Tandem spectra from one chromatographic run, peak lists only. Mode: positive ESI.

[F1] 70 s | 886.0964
peak_list = [(85.028, 5.9), (149.035, 7.4), (168.063, 7.7), (186.076, 7.5), (204.087, 6.8), (227.104, 6.0), (247.081, 7.6), (265.079, 100.0), (267.079, 7.3), (573.301, 5.7), (607.650, 6.1), (644.014, 24.3), (644.994, 10.4), (720.224, 5.2), (882.796, 9.2)]

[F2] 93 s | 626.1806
peak_list = [(97.032, 5.8), (116.073, 6.5), (126.059, 6.0), (138.055, 14.4), (152.067, 5.5), (183.042, 6.6), (188.075, 14.5), (203.082, 5.6), (205.098, 25.2), (456.978, 6.3), (476.998, 6.0), (478.999, 12.5), (540.020, 9.0), (541.014, 10.4), (559.028, 7.5), (622.026, 16.5), (623.032, 100.0), (624.042, 31.3)]

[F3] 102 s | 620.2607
peak_list = [(274.936, 5.3), (289.941, 8.4), (290.922, 6.6), (291.938, 6.2), (331.960, 12.8), (351.960, 11.6), (371.965, 5.7), (393.972, 22.4), (395.970, 5.4), (411.987, 6.0), (413.977, 17.8), (415.970, 16.6), (455.988, 28.8), (475.995, 30.3), (477.988, 48.1), (540.007, 100.0), (541.007, 10.9), (558.016, 36.3)]

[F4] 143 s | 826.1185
peak_list = [(136.037, 8.4), (138.055, 8.9), (146.056, 3.9), (167.032, 5.4), (178.050, 3.9), (186.076, 7.5), (188.070, 62.6), (189.075, 12.0), (204.084, 18.6), (205.097, 26.3), (256.078, 3.9), (274.091, 7.3), (292.099, 13.1), (310.143, 4.7), (325.103, 4.2), (366.140, 20.1), (622.034, 100.0), (623.026, 20.9)]

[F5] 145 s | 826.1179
peak_list = [(118.065, 4.4), (129.047, 3.1), (138.053, 6.7), (167.029, 4.3), (168.064, 4.4), (175.060, 3.3), (188.068, 48.7), (189.072, 8.6), (197.048, 4.5), (204.086, 11.4), (205.094, 18.3), (215.058, 3.4), (274.096, 7.8), (366.138, 4.2), (622.029, 100.0), (622.956, 3.3), (623.033, 9.7)]

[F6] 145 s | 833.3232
peak_list = [(127.059, 5.9), (138.055, 18.9), (145.047, 9.8), (147.075, 7.1), (151.040, 6.4), (163.061, 8.7), (168.066, 14.6), (186.072, 10.2), (204.087, 100.0), (205.093, 6.0), (230.082, 7.2), (274.092, 17.9), (292.109, 6.6), (366.136, 47.3), (368.156, 6.3), (493.163, 7.7), (528.189, 17.3), (529.202, 11.0)]

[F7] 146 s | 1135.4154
peak_list = [(204.087, 40.5), (205.094, 8.9), (256.080, 6.1), (265.088, 6.9), (274.092, 86.8), (292.102, 100.0), (293.098, 22.2), (310.103, 9.8), (366.138, 86.2), (454.149, 11.2), (528.186, 12.0), (657.234, 68.3), (658.266, 8.4), (659.233, 8.8), (819.288, 6.5), (941.974, 6.2), (1077.395, 6.5), (1077.470, 6.5)]

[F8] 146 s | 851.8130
peak_list = [(138.055, 10.1), (167.033, 8.8), (168.069, 5.7), (169.065, 4.8), (186.073, 5.8), (197.043, 6.2), (204.087, 46.5), (205.097, 5.1), (214.072, 4.9), (229.154, 17.6), (274.092, 100.0), (275.096, 7.6), (292.100, 35.0), (350.090, 5.3), (366.139, 51.9), (367.143, 10.3), (528.187, 8.4), (657.232, 17.9)]

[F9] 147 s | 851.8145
peak_list = [(138.053, 12.0), (167.036, 15.6), (168.063, 16.0), (179.035, 5.3), (186.076, 9.8), (204.086, 90.2), (205.093, 8.8), (215.055, 11.7), (229.146, 6.8), (256.082, 12.5), (274.093, 100.0), (275.090, 19.9), (292.103, 57.9), (293.107, 11.9), (366.139, 84.1), (367.145, 15.6), (528.196, 12.7), (657.228, 11.6)]

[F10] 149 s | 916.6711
peak_list = [(145.045, 8.6), (163.062, 12.1), (167.032, 9.3), (168.066, 18.9), (186.071, 6.0), (204.086, 100.0), (205.093, 11.2), (256.081, 9.0), (274.092, 79.0), (275.096, 14.5), (292.103, 52.7), (293.101, 7.6), (366.140, 86.2), (367.147, 9.7), (368.144, 6.0), (528.193, 16.6), (657.245, 12.9), (690.238, 6.7)]

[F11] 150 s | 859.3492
peak_list = [(145.051, 12.6), (163.060, 60.6), (168.066, 10.0), (173.093, 29.6), (204.086, 100.0), (205.090, 11.1), (274.140, 7.6), (325.110, 17.1), (366.139, 54.8), (454.218, 11.3), (501.266, 7.0), (528.191, 15.8), (532.256, 11.7), (535.246, 6.6), (690.242, 8.3), (704.346, 69.4), (705.350, 26.1), (852.298, 6.1)]

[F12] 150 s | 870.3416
peak_list = [(145.049, 25.0), (163.060, 100.0), (164.063, 14.7), (168.065, 10.4), (173.090, 38.9), (186.080, 16.3), (204.085, 81.9), (205.088, 15.1), (274.137, 14.6), (325.115, 15.8), (366.137, 26.8), (367.140, 13.1), (454.220, 13.8), (528.187, 18.4), (690.248, 11.6), (704.337, 26.7), (726.326, 20.1), (789.322, 9.9)]

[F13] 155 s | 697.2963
peak_list = [(109.029, 24.0), (138.056, 15.0), (145.049, 12.9), (173.092, 35.1), (186.080, 13.5), (204.087, 100.0), (208.059, 20.6), (270.075, 12.4), (274.142, 12.7), (298.069, 27.6), (316.081, 37.7), (329.178, 12.3), (334.087, 16.7), (352.105, 15.6), (366.136, 25.8), (431.222, 12.2), (501.269, 28.1), (532.263, 13.6)]

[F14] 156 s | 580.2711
peak_list = [(127.037, 11.1), (129.067, 16.3), (175.120, 5.7), (193.091, 5.9), (195.061, 7.8), (209.091, 5.9), (211.072, 6.0), (212.106, 8.9), (213.123, 100.0), (214.128, 11.7), (219.113, 6.3), (235.114, 6.6), (240.098, 16.7), (242.146, 6.6), (324.143, 6.6), (343.133, 5.9), (367.152, 6.2), (368.153, 11.4)]

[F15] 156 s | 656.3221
peak_list = [(127.041, 6.6), (145.045, 4.4), (163.066, 4.2), (174.057, 5.8), (187.144, 100.0), (188.149, 10.5), (214.116, 4.9), (215.104, 4.0), (215.135, 41.5), (216.140, 10.0), (229.149, 8.6), (231.165, 4.3), (239.131, 4.6), (257.150, 5.1), (313.171, 4.2), (324.134, 5.3), (332.215, 5.1), (341.157, 4.6)]

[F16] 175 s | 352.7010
peak_list = [(110.072, 4.9), (113.068, 7.7), (115.085, 4.8), (136.062, 49.7), (137.063, 6.8), (146.060, 14.3), (158.093, 13.4), (159.111, 26.2), (175.121, 7.7), (185.098, 6.7), (187.110, 4.9), (202.112, 16.4), (203.110, 5.3), (220.118, 100.0), (221.120, 20.6), (259.138, 6.0), (276.170, 13.6), (283.142, 4.6)]

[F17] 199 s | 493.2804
peak_list = [(98.100, 11.8), (120.057, 15.1), (147.045, 12.6), (155.119, 51.9), (162.055, 14.5), (177.054, 15.2), (197.129, 9.9), (214.189, 9.9), (229.204, 34.5), (251.068, 41.3), (252.076, 9.7), (265.086, 100.0), (266.090, 17.0), (324.163, 10.7), (421.208, 10.7), (464.257, 15.7), (466.270, 24.4), (493.284, 50.6)]

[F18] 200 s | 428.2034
peak_list = [(86.098, 5.5), (104.107, 21.9), (125.000, 8.5), (125.095, 5.7), (184.073, 100.0), (185.074, 8.8), (185.163, 4.3), (215.139, 20.3), (216.141, 4.4)]

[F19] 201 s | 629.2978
peak_list = [(116.074, 4.4), (177.054, 13.0), (198.131, 3.8), (213.123, 100.0), (214.125, 10.2), (227.111, 3.9), (284.160, 4.5), (292.207, 3.5), (331.137, 3.0), (335.139, 3.1), (345.158, 3.0), (390.162, 3.1), (428.186, 4.8), (455.225, 4.1), (521.207, 3.0), (591.246, 4.0)]

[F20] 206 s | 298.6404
peak_list = [(86.092, 7.6), (110.071, 45.2), (111.074, 9.6), (112.038, 7.4), (117.034, 7.8), (120.083, 6.4), (131.052, 5.9), (136.052, 11.9), (139.049, 6.2), (145.029, 41.7), (146.034, 7.2), (149.064, 9.7), (156.078, 15.3), (157.074, 5.8), (177.054, 100.0), (178.059, 17.4), (239.111, 8.8), (251.156, 6.9)]

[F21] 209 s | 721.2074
peak_list = [(85.026, 6.1), (146.059, 12.2), (162.031, 8.7), (162.054, 70.5), (172.039, 6.3), (190.050, 100.0), (191.051, 6.1), (203.072, 5.5), (208.059, 48.5), (209.063, 13.7), (263.131, 5.7), (270.076, 10.6), (298.070, 8.2), (316.081, 19.1), (334.091, 31.4), (478.125, 6.4), (484.287, 5.6), (493.274, 10.7)]

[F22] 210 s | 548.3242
peak_list = [(86.097, 23.1), (157.068, 9.8), (162.058, 10.9), (175.090, 9.6), (199.179, 100.0), (200.185, 10.0), (203.102, 12.5), (207.064, 43.3), (213.124, 11.7), (227.173, 39.4), (231.098, 20.7), (244.168, 32.1), (302.134, 21.6), (305.198, 10.6), (325.184, 20.9), (328.228, 16.8), (358.201, 15.0), (365.250, 9.7)]

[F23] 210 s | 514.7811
peak_list = [(116.070, 18.7), (143.117, 15.9), (146.083, 55.7), (171.111, 22.9), (177.051, 20.7), (197.129, 15.0), (217.136, 31.8), (229.155, 29.9), (245.136, 15.1), (255.146, 18.5), (259.161, 45.7), (260.168, 18.0), (270.181, 13.7), (272.164, 16.0), (287.159, 100.0), (400.237, 21.8), (485.279, 16.3), (512.279, 15.5)]

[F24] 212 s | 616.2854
peak_list = [(145.029, 13.2), (147.040, 3.1), (177.054, 100.0), (178.058, 11.2), (265.157, 3.6)]

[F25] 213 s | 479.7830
peak_list = [(86.097, 10.4), (136.073, 9.6), (147.048, 9.2), (156.080, 8.8), (158.093, 9.0), (175.118, 9.9), (177.053, 18.4), (181.083, 12.7), (182.090, 8.6), (185.162, 25.9), (187.142, 100.0), (209.082, 41.8), (213.157, 8.8), (215.138, 77.2), (216.135, 8.0), (223.109, 7.9), (396.197, 12.3), (425.209, 22.3)]

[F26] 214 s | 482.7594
peak_list = [(86.096, 9.6), (149.061, 6.6), (156.075, 4.5), (175.121, 8.4), (177.057, 13.8), (184.072, 5.1), (187.143, 100.0), (188.148, 11.3), (209.082, 16.2), (210.082, 5.7), (215.139, 52.1), (216.141, 5.3), (234.112, 4.6), (308.195, 6.4), (319.148, 3.8), (322.208, 6.8), (425.214, 19.8), (426.213, 7.5)]

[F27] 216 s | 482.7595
peak_list = [(145.028, 9.6), (177.055, 75.7), (187.143, 100.0), (188.147, 7.0), (209.081, 10.6), (215.140, 34.3), (216.139, 9.5), (219.117, 7.5), (220.098, 38.5), (226.115, 11.3), (276.125, 8.2), (290.181, 6.5), (291.167, 12.5), (308.197, 84.2), (309.198, 17.1), (322.213, 37.6), (323.213, 7.7), (425.213, 7.7)]

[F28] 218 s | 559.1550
peak_list = [(109.029, 3.2), (146.061, 3.9), (162.055, 100.0), (163.059, 11.0), (177.056, 5.0), (190.050, 29.2), (191.053, 5.1), (208.062, 16.1), (209.064, 3.9), (269.151, 3.5), (270.076, 3.2), (297.144, 4.3), (334.092, 4.0)]

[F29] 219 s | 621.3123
peak_list = [(116.068, 11.6), (177.056, 8.3), (207.064, 10.2), (220.114, 10.7), (263.134, 23.3), (295.162, 29.3), (331.187, 8.4), (331.949, 9.0), (351.960, 11.8), (393.971, 25.7), (413.976, 11.1), (415.973, 16.9), (455.987, 19.9), (475.992, 15.3), (477.987, 26.3), (478.995, 8.6), (540.006, 100.0), (558.013, 35.7)]

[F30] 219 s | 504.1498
peak_list = [(120.078, 16.6), (134.061, 9.4), (136.075, 12.1), (146.094, 7.9), (147.115, 8.0), (148.114, 5.7), (155.080, 7.1), (162.055, 100.0), (163.060, 14.3), (177.055, 13.0), (190.050, 18.8), (191.059, 5.6), (197.091, 5.6), (201.122, 6.7), (216.116, 6.3), (219.127, 6.3), (245.151, 19.4), (251.139, 9.2)]

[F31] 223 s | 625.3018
peak_list = [(120.081, 8.8), (177.056, 4.2), (187.107, 29.9), (222.096, 5.7), (263.141, 4.7), (274.120, 6.7), (292.128, 4.4), (301.068, 6.0), (331.956, 5.9), (335.177, 4.4), (393.970, 4.2), (411.201, 4.7), (475.995, 4.6), (477.986, 8.1), (540.007, 17.6), (541.010, 6.8), (622.030, 100.0), (623.031, 42.8)]

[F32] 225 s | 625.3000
peak_list = [(187.108, 13.9), (213.124, 4.0), (220.118, 5.0), (222.097, 8.9), (235.103, 3.4), (264.137, 4.1), (274.114, 3.9), (289.939, 3.5), (292.128, 3.5), (363.180, 4.2), (393.975, 5.4), (455.996, 5.8), (477.993, 5.4), (540.002, 13.5), (541.008, 7.1), (558.020, 5.0), (622.029, 100.0), (623.033, 43.5)]

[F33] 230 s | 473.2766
peak_list = [(86.095, 10.6), (104.052, 12.4), (116.072, 11.0), (120.081, 17.8), (130.048, 8.5), (145.026, 12.9), (162.056, 11.7), (170.063, 7.3), (172.114, 36.4), (177.056, 9.5), (183.148, 17.6), (187.143, 34.2), (207.063, 8.2), (211.109, 7.3), (217.134, 68.0), (218.143, 8.4), (229.154, 100.0), (230.155, 21.0)]

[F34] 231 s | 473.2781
peak_list = [(86.096, 17.6), (101.070, 10.2), (104.055, 9.5), (116.070, 7.5), (120.067, 7.8), (120.083, 11.4), (136.078, 9.7), (145.026, 15.1), (172.115, 36.1), (177.054, 52.3), (178.057, 9.7), (183.146, 8.7), (187.142, 33.5), (206.113, 7.2), (215.137, 15.0), (217.137, 41.3), (219.134, 8.3), (229.153, 100.0)]

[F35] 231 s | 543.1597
peak_list = [(109.029, 4.0), (118.062, 3.2), (128.050, 4.5), (130.141, 3.3), (145.045, 3.2), (146.060, 100.0), (147.044, 5.6), (147.063, 13.5), (162.055, 8.7), (174.056, 24.2), (175.055, 5.7), (177.056, 8.8), (190.048, 6.4), (191.070, 3.0), (192.067, 22.3), (286.176, 3.3), (319.199, 3.4)]

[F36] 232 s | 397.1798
peak_list = [(120.080, 8.4), (148.075, 28.1), (149.058, 10.5), (162.055, 9.6), (162.092, 8.4), (163.100, 8.4), (164.110, 8.7), (176.108, 29.7), (188.073, 8.5), (188.104, 11.8), (191.125, 10.6), (192.139, 32.3), (204.103, 13.4), (216.101, 7.9), (216.134, 13.6), (234.149, 100.0), (235.150, 22.5), (241.081, 8.1)]

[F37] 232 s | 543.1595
peak_list = [(109.028, 6.0), (120.079, 6.7), (127.042, 3.7), (129.138, 3.4), (146.059, 100.0), (147.063, 4.9), (162.055, 12.1), (174.056, 18.8), (175.060, 4.5), (177.056, 4.4), (190.054, 3.6), (192.069, 13.7), (197.125, 3.0), (207.066, 3.0), (208.056, 3.6), (246.080, 5.8)]

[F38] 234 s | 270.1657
peak_list = [(91.055, 6.6), (112.112, 40.1), (119.050, 36.0), (120.054, 5.2), (135.043, 14.6), (147.044, 100.0), (148.049, 17.9), (149.052, 7.7), (150.067, 18.7), (151.072, 7.4), (155.117, 42.7), (160.049, 8.3), (163.076, 16.5), (165.089, 5.6), (191.071, 53.6), (192.072, 6.6), (204.101, 13.1), (248.130, 7.8)]

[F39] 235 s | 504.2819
peak_list = [(116.072, 12.5), (136.072, 5.9), (147.045, 6.3), (177.054, 7.6), (207.067, 6.0), (215.137, 7.0), (223.156, 8.4), (228.046, 100.0), (256.042, 14.6), (274.048, 6.2), (331.075, 12.2), (357.258, 6.2), (372.279, 6.8), (416.266, 29.4), (458.275, 9.4), (460.277, 6.1), (462.269, 9.8), (504.283, 15.9)]

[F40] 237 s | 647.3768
peak_list = [(116.068, 17.2), (146.061, 14.4), (147.073, 11.0), (162.055, 18.5), (165.087, 14.4), (177.053, 24.5), (190.051, 15.5), (217.173, 16.0), (229.154, 21.1), (230.157, 8.5), (233.157, 9.4), (245.165, 70.4), (247.093, 8.0), (247.127, 25.6), (263.138, 12.7), (273.159, 100.0), (360.220, 14.9), (386.247, 9.7)]

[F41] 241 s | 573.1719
peak_list = [(144.070, 5.3), (146.060, 4.6), (147.047, 6.5), (162.056, 100.0), (163.053, 8.5), (175.039, 26.9), (177.054, 8.5), (178.057, 4.9), (184.071, 14.2), (190.051, 29.2), (204.099, 6.0), (207.031, 4.8), (207.066, 69.5), (208.064, 14.5), (222.076, 12.3), (223.084, 6.1), (263.136, 5.8), (270.081, 5.9)]

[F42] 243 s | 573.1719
peak_list = [(84.080, 5.0), (147.050, 4.9), (162.054, 100.0), (163.039, 5.5), (163.056, 8.0), (175.038, 12.5), (177.051, 12.8), (178.054, 5.4), (181.098, 5.4), (184.072, 8.3), (190.049, 21.2), (193.121, 5.6), (203.103, 4.6), (207.064, 33.2), (208.059, 4.4), (222.076, 8.0), (244.138, 4.9), (291.169, 4.7)]

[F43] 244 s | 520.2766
peak_list = [(86.096, 8.8), (116.069, 7.7), (120.081, 9.7), (131.083, 4.8), (145.031, 18.0), (146.060, 5.9), (162.054, 32.3), (163.054, 6.8), (177.055, 21.9), (178.053, 7.3), (187.119, 4.6), (190.050, 10.5), (207.068, 8.6), (212.141, 5.2), (229.149, 4.9), (240.135, 9.8), (271.058, 100.0), (272.064, 17.5)]

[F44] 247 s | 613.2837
peak_list = [(126.024, 14.7), (177.057, 15.1), (209.131, 15.9), (213.129, 11.4), (225.160, 8.6), (227.143, 15.1), (243.176, 11.5), (244.167, 9.1), (295.210, 8.5), (337.251, 50.2), (338.260, 8.9), (462.266, 100.0), (463.270, 37.5), (464.270, 10.3), (480.279, 17.6), (481.276, 10.0), (498.290, 26.9), (598.176, 8.6)]

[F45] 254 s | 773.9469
peak_list = [(126.022, 8.9), (337.253, 3.8), (355.259, 4.4), (462.266, 21.2), (463.267, 6.9), (480.275, 100.0), (481.278, 33.7), (482.279, 14.6), (483.283, 4.0), (498.285, 34.4), (499.293, 6.6), (500.282, 4.0), (501.292, 4.0), (516.299, 7.9), (517.293, 4.2)]

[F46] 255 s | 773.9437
peak_list = [(126.022, 6.9), (162.056, 6.1), (190.045, 4.4), (215.137, 11.7), (305.168, 4.0), (306.148, 4.4), (319.238, 5.7), (337.259, 4.8), (462.265, 35.9), (463.276, 6.2), (464.263, 7.6), (480.278, 100.0), (481.287, 29.7), (482.279, 16.2), (498.290, 22.2), (499.284, 12.4), (500.290, 6.7), (516.291, 4.9)]

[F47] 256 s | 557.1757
peak_list = [(120.079, 5.4), (126.023, 8.9), (136.037, 21.4), (146.061, 100.0), (147.064, 12.6), (162.054, 29.1), (163.065, 6.8), (174.055, 24.0), (177.054, 9.4), (190.053, 21.6), (192.065, 20.5), (213.156, 5.1), (222.080, 13.4), (319.232, 6.3), (337.246, 9.6), (462.266, 9.0), (463.273, 11.8), (554.248, 10.8)]

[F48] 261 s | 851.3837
peak_list = [(147.044, 7.4), (177.055, 100.0), (178.058, 9.5), (235.143, 37.8), (236.149, 3.6), (261.123, 8.1), (265.154, 98.7), (266.157, 13.7), (291.132, 9.2), (411.191, 57.4), (412.194, 17.6), (441.202, 63.8), (442.205, 11.2)]

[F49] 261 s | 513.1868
peak_list = [(126.022, 26.3), (145.027, 14.9), (157.099, 6.6), (171.113, 6.7), (175.151, 7.3), (177.054, 100.0), (178.059, 14.0), (185.132, 8.9), (199.146, 9.2), (208.067, 22.8), (209.131, 6.8), (211.145, 6.8), (213.163, 7.0), (227.141, 7.0), (319.238, 8.5), (335.228, 7.1), (337.247, 18.8), (462.273, 11.9)]

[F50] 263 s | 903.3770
peak_list = [(177.052, 5.6), (190.052, 3.7), (207.065, 10.9), (208.064, 5.2), (441.202, 4.5), (463.184, 100.0), (464.187, 28.2), (465.184, 6.1)]

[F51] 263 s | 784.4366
peak_list = [(177.049, 16.6), (181.053, 9.4), (207.064, 7.4), (209.064, 5.7), (211.100, 6.8), (215.140, 100.0), (216.144, 16.1), (263.134, 7.1), (265.152, 9.0), (279.241, 5.4), (316.084, 6.2), (328.228, 7.3), (352.102, 9.0), (365.197, 5.7), (371.116, 6.8), (441.200, 31.0), (442.204, 6.4), (668.251, 5.8)]

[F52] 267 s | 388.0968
peak_list = [(119.048, 3.6), (121.108, 3.7), (144.080, 13.6), (147.043, 17.7), (159.114, 7.4), (167.144, 4.0), (169.097, 3.6), (177.057, 5.1), (182.058, 5.2), (183.054, 4.4), (194.067, 6.8), (209.121, 6.1), (213.113, 4.4), (227.000, 9.8), (228.048, 100.0), (229.050, 15.1), (252.060, 3.6), (311.057, 3.8)]

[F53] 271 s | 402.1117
peak_list = [(109.104, 4.7), (121.069, 4.0), (145.101, 5.9), (159.108, 4.9), (171.118, 4.5), (173.127, 4.4), (182.060, 11.2), (187.144, 9.5), (194.054, 4.4), (205.109, 4.1), (213.030, 4.9), (228.048, 100.0), (229.053, 22.4), (246.211, 4.5), (247.082, 4.2), (256.045, 10.9), (263.169, 4.3), (284.152, 4.3)]

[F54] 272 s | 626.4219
peak_list = [(116.070, 7.5), (149.059, 10.8), (156.056, 9.0), (157.096, 6.6), (176.066, 7.8), (191.066, 10.8), (199.177, 9.1), (207.063, 12.1), (216.130, 17.9), (227.171, 11.2), (298.212, 19.9), (337.251, 7.5), (396.965, 7.5), (541.002, 13.5), (622.011, 10.8), (623.024, 100.0), (624.032, 47.4), (626.416, 23.9)]

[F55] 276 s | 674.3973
peak_list = [(109.030, 6.3), (147.111, 13.3), (151.073, 6.2), (177.053, 13.9), (185.130, 11.8), (187.144, 100.0), (188.146, 10.1), (213.125, 10.7), (215.139, 90.9), (246.181, 9.0), (268.160, 6.4), (286.176, 38.8), (293.214, 6.3), (359.261, 10.0), (399.263, 8.0), (430.160, 7.0), (462.270, 8.0), (463.272, 7.0)]

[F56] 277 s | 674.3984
peak_list = [(129.106, 8.5), (147.114, 10.7), (185.131, 7.5), (187.109, 7.3), (187.144, 100.0), (188.146, 12.8), (207.064, 7.9), (208.065, 5.6), (215.140, 72.4), (216.144, 8.2), (246.177, 8.9), (263.138, 16.7), (286.173, 38.1), (287.182, 8.3), (310.215, 6.8), (359.270, 6.3), (414.265, 5.6), (672.315, 8.3)]

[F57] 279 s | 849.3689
peak_list = [(147.043, 40.9), (177.055, 99.5), (178.059, 12.7), (208.065, 13.3), (282.182, 13.2), (291.067, 15.5), (308.217, 16.3), (323.094, 43.7), (411.194, 24.5), (413.273, 34.4), (439.185, 100.0), (440.187, 26.5), (446.259, 16.7), (557.239, 13.2), (585.222, 25.7), (586.225, 15.0), (615.245, 41.0), (616.237, 17.9)]

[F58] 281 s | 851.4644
peak_list = [(147.043, 41.0), (169.097, 24.1), (177.053, 61.4), (178.055, 17.4), (282.180, 26.1), (292.128, 19.1), (323.089, 14.5), (411.202, 20.8), (413.274, 100.0), (414.270, 37.0), (439.186, 61.6), (440.185, 18.8), (441.190, 13.7), (585.224, 17.1), (615.233, 27.8), (616.249, 13.2), (721.365, 14.8), (851.475, 30.0)]

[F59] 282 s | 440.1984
peak_list = [(84.047, 3.1), (117.033, 4.3), (145.030, 18.7), (146.035, 3.6), (177.054, 100.0), (178.059, 7.3), (265.154, 12.3), (319.189, 8.0), (422.161, 4.1)]

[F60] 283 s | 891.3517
peak_list = [(177.055, 100.0), (178.059, 10.8), (181.049, 20.0), (208.065, 20.6), (263.097, 9.9), (291.133, 58.7), (292.138, 20.2), (326.118, 8.7), (334.093, 10.8), (381.120, 8.6), (382.135, 19.0), (387.146, 9.8), (413.133, 8.5), (415.132, 27.0), (439.186, 12.1), (453.163, 10.8), (579.189, 17.7), (591.185, 9.4)]

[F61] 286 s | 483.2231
peak_list = [(141.016, 6.1), (151.075, 100.0), (152.078, 6.5), (175.075, 12.7), (177.088, 6.5), (191.106, 23.7), (203.108, 3.3), (217.085, 6.4), (271.166, 3.6), (289.182, 9.4), (290.180, 3.3)]

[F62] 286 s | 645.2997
peak_list = [(145.029, 18.7), (147.045, 45.2), (177.056, 100.0), (178.059, 21.6), (181.051, 36.4), (191.070, 17.7), (204.103, 21.4), (234.114, 42.5), (275.174, 12.1), (305.186, 20.0), (322.215, 26.5), (413.300, 20.0), (450.255, 14.1), (468.245, 33.1), (469.254, 18.1), (480.258, 22.8), (498.259, 91.7), (499.262, 17.0)]

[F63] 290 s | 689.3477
peak_list = [(120.081, 7.9), (126.022, 28.0), (128.020, 10.5), (146.060, 61.9), (161.130, 8.5), (174.054, 67.9), (184.056, 9.0), (192.065, 100.0), (193.064, 9.6), (287.160, 7.3), (319.250, 7.5), (337.251, 11.2), (355.261, 20.7), (400.249, 9.2), (462.269, 17.8), (463.275, 13.1), (480.280, 21.9), (481.278, 7.1)]

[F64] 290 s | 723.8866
peak_list = [(200.138, 10.1), (203.113, 5.0), (211.056, 4.2), (217.118, 100.0), (218.123, 9.1), (228.117, 4.9), (228.137, 10.6), (261.159, 4.4), (329.051, 4.4), (341.223, 6.9), (416.174, 4.6), (454.306, 4.5), (517.207, 4.3), (565.744, 5.2), (601.373, 6.6), (621.262, 4.3), (622.042, 4.7), (721.359, 5.2)]

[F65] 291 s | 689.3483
peak_list = [(111.042, 7.5), (116.068, 11.0), (120.080, 7.8), (126.020, 10.8), (146.061, 19.1), (174.054, 22.8), (184.072, 18.2), (192.066, 100.0), (263.170, 7.5), (309.248, 7.7), (315.153, 7.6), (337.252, 13.3), (355.257, 12.9), (377.151, 8.9), (398.235, 8.0), (462.265, 17.6), (512.328, 9.4), (672.336, 8.2)]

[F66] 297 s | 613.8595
peak_list = [(136.074, 4.4), (145.029, 12.2), (165.087, 6.5), (177.054, 100.0), (178.058, 15.4), (207.065, 4.9), (217.077, 5.1), (232.146, 7.1), (245.078, 18.3), (298.098, 4.4), (316.113, 19.7), (345.225, 7.7), (429.194, 11.5), (439.189, 29.1), (440.191, 5.3), (458.305, 5.2), (571.384, 5.8), (594.348, 5.1)]

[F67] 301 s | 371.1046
peak_list = [(167.082, 3.5), (182.061, 4.3), (184.081, 3.8), (194.056, 12.0), (200.050, 4.1), (200.201, 10.3), (202.204, 5.5), (216.196, 13.1), (228.047, 100.0), (229.051, 15.6), (230.043, 4.5)]

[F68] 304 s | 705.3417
peak_list = [(116.069, 11.7), (148.004, 17.1), (162.051, 19.5), (177.054, 14.2), (190.071, 8.9), (208.060, 64.7), (209.132, 12.4), (215.141, 35.5), (227.141, 18.4), (250.124, 9.3), (263.143, 9.9), (278.108, 8.9), (337.252, 39.7), (338.256, 21.1), (462.266, 100.0), (463.265, 19.9), (530.250, 11.9), (669.323, 8.9)]

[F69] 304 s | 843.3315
peak_list = [(120.080, 8.3), (145.025, 11.4), (177.054, 100.0), (178.057, 23.1), (190.050, 8.2), (204.084, 6.0), (207.062, 5.9), (209.081, 15.2), (213.055, 18.1), (234.149, 6.2), (301.106, 9.1), (353.099, 21.6), (367.118, 19.9), (368.126, 7.2), (407.160, 6.6), (439.169, 6.5), (486.240, 6.5), (583.271, 6.8)]

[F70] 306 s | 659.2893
peak_list = [(129.106, 6.0), (165.092, 28.2), (166.095, 5.6), (177.053, 100.0), (178.057, 13.3), (179.065, 6.7), (207.063, 14.2), (208.068, 5.4), (265.149, 8.8), (291.135, 8.9), (325.103, 5.4), (351.091, 6.5), (416.138, 5.8), (427.316, 6.4), (427.353, 9.2), (428.362, 5.5), (439.186, 5.7), (657.317, 5.5)]

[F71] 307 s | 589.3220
peak_list = [(116.070, 12.4), (135.117, 5.3), (145.027, 5.6), (147.043, 4.7), (151.078, 6.9), (159.028, 5.2), (176.108, 11.2), (177.054, 10.8), (209.151, 5.1), (218.152, 7.2), (219.161, 5.6), (220.097, 100.0), (221.102, 8.8), (222.058, 17.5), (267.173, 8.0), (290.198, 5.4), (295.166, 5.6), (333.180, 6.3)]

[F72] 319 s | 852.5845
peak_list = [(229.154, 3.5), (344.259, 3.6), (359.234, 3.0), (361.283, 49.5), (362.286, 9.8), (365.317, 6.2), (379.295, 100.0), (380.296, 25.0), (381.299, 5.1)]

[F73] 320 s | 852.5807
peak_list = [(229.155, 3.3), (359.230, 4.4), (361.285, 44.3), (362.286, 10.5), (365.322, 8.4), (379.293, 100.0), (380.295, 21.2)]

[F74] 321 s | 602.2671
peak_list = [(136.079, 5.6), (151.075, 6.0), (171.115, 3.5), (173.110, 3.5), (193.105, 4.1), (198.076, 3.5), (242.147, 3.8), (243.124, 4.6), (244.089, 3.6), (285.127, 12.0), (299.138, 100.0), (300.139, 25.5), (301.145, 8.1), (329.179, 3.5), (357.178, 3.6), (359.331, 3.5), (398.206, 4.4), (557.272, 7.2)]

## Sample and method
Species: Mus musculus
Instrument: maXis
Study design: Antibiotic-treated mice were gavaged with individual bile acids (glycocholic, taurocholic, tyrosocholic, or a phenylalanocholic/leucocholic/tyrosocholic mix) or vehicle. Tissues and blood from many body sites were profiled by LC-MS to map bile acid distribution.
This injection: health: healthy; method: C18 reverse phase, ESI positive, maXis Impact HD; background: antibiotic treated (ampicillin, vancomycin, neomycin, metronidazole); material: feces; treatment: vehicle gavage; extract: methanol-water (7:3)
Title: Antibiotic Mice All Tissue
Keywords: Antibiotics, Bile Acids, Mice tissue
